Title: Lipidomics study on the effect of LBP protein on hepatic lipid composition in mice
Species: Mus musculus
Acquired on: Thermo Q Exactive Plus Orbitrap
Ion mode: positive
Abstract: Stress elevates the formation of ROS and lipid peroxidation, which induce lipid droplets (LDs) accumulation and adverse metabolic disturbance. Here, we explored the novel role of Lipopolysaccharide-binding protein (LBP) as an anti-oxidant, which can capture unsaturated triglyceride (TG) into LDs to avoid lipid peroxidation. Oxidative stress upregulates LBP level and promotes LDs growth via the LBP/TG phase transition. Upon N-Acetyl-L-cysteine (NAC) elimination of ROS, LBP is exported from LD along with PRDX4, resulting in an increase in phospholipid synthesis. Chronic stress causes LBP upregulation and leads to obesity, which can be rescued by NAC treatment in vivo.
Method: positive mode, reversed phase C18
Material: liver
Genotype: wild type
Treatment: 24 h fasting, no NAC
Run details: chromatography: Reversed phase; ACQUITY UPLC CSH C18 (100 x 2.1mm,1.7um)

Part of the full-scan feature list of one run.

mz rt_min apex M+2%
984.894 20.63 2.8e6 -
976.830 20.63 2.8e6 -
886.786 20.63 2.7e6 -
956.787 20.63 2.7e6 -
818.722 20.63 2.6e6 -
855.740 20.63 2.6e6 -
853.726 20.63 2.6e6 -
909.713 20.63 2.5e6 -
980.862 20.63 2.5e6 -
860.771 20.63 2.5e6 -
978.845 20.63 2.4e6 -
218.693 20.63 2.3e6 -
813.686 20.63 2.3e6 -
815.699 20.63 2.2e6 -
862.786 20.63 2.1e6 -
942.848 20.63 2.1e6 -
958.803 20.63 2.1e6 -
970.782 20.63 2.1e6 -
787.667 20.63 2.1e6 -
630.618 20.63 2.0e6 -
961.898 20.63 2.0e6 -
734.568 20.63 2.0e6 -
968.865 20.63 2.0e6 -
875.709 20.63 2.0e6 -
968.766 20.63 1.9e6 -
970.881 20.63 1.8e6 -
954.768 20.63 1.8e6 -
680.479 20.63 1.7e6 -
756.553 20.63 1.7e6 -
842.724 20.63 1.6e6 -
225.196 20.63 1.6e6 -
218.189 20.63 1.5e6 -
858.756 20.63 1.5e6 -
966.852 20.63 1.5e6 -
224.692 20.63 1.4e6 -
914.814 20.63 1.4e6 -
851.711 20.63 1.4e6 -
933.714 20.63 1.4e6 -
218.944 20.63 1.3e6 -
925.722 20.63 1.3e6 -
218.699 20.63 1.3e6 -
892.739 20.63 1.3e6 -
812.655 20.63 1.3e6 -
648.628 20.63 1.3e6 -
953.754 20.63 1.2e6 -
769.557 20.63 1.2e6 -
952.751 20.63 1.2e6 -
551.502 20.63 1.2e6 -
780.551 20.63 1.0e6 -
951.739 20.63 1.0e6 -
792.707 20.63 1.0e6 -
226.951 20.64 1.1e6 -
848.769 20.78 1.3e7 -
922.783 20.78 9.4e6 -
850.783 20.78 8.5e6 20
920.767 20.78 6.8e6 -
870.754 20.78 6.4e6 -
846.753 20.78 5.5e6 -
946.784 20.78 4.2e6 -
932.787 20.78 3.9e6 -
930.771 20.78 3.7e6 -
916.790 20.78 3.3e6 -
894.753 20.78 3.2e6 -
890.776 20.78 2.6e6 -
944.766 20.78 2.5e6 -
918.807 20.78 2.4e6 -
914.775 20.78 2.2e6 -
928.755 20.78 2.1e6 -
844.738 20.78 2.1e6 -
888.761 20.78 2.0e6 -
956.788 20.78 1.8e6 -
909.711 20.78 1.6e6 -
942.805 20.78 1.5e6 -
892.790 20.78 1.5e6 -
868.739 20.78 1.5e6 -
820.738 20.78 1.3e6 -
575.502 20.78 1.3e6 -
822.752 20.78 1.2e6 -
972.797 20.78 1.2e6 -
637.560 20.78 1.1e6 -
944.823 20.78 1.0e6 -
918.750 20.78 1.0e6 -
940.793 20.78 1.0e6 -
954.770 20.78 9.8e5 -
907.697 20.78 9.8e5 -
895.712 20.83 2.9e6 -
893.697 20.83 2.8e6 -
919.711 20.83 2.8e6 -
917.697 20.83 1.9e6 -
921.725 20.83 1.7e6 -
760.583 20.97 1.2e7 12
786.599 20.97 1.1e7 22
810.599 20.97 8.7e6 19
768.552 20.97 5.0e6 17
834.599 20.97 4.7e6 22
813.683 20.97 3.8e6 -
787.667 20.97 3.5e6 12
764.521 20.97 3.2e6 -
734.569 20.97 3.0e6 11
815.698 20.97 2.8e6 -
946.783 20.97 2.8e6 -
792.552 20.97 2.2e6 30
756.553 20.97 1.9e6 -
744.553 20.97 1.6e6 22
894.701 20.97 1.6e6 -
832.583 20.97 1.5e6 -
780.552 20.97 1.4e6 -
766.535 20.97 1.3e6 -
740.522 20.97 1.3e6 -
801.683 20.97 1.1e6 -
716.522 20.97 1.1e6 21
922.730 20.97 9.7e5 -
496.339 20.99 1.3e6 -
648.629 20.99 9.7e5 -
758.568 22.20 3.6e6 -
806.568 22.20 2.2e6 23
782.568 22.20 2.1e6 -
496.339 22.20 1.9e6 -
760.583 22.20 1.8e6 14
786.599 22.20 1.3e6 21
810.599 22.20 1.1e6 21
496.339 22.45 3.9e6 -
782.568 22.45 2.3e6 -
520.339 22.45 1.2e6 -
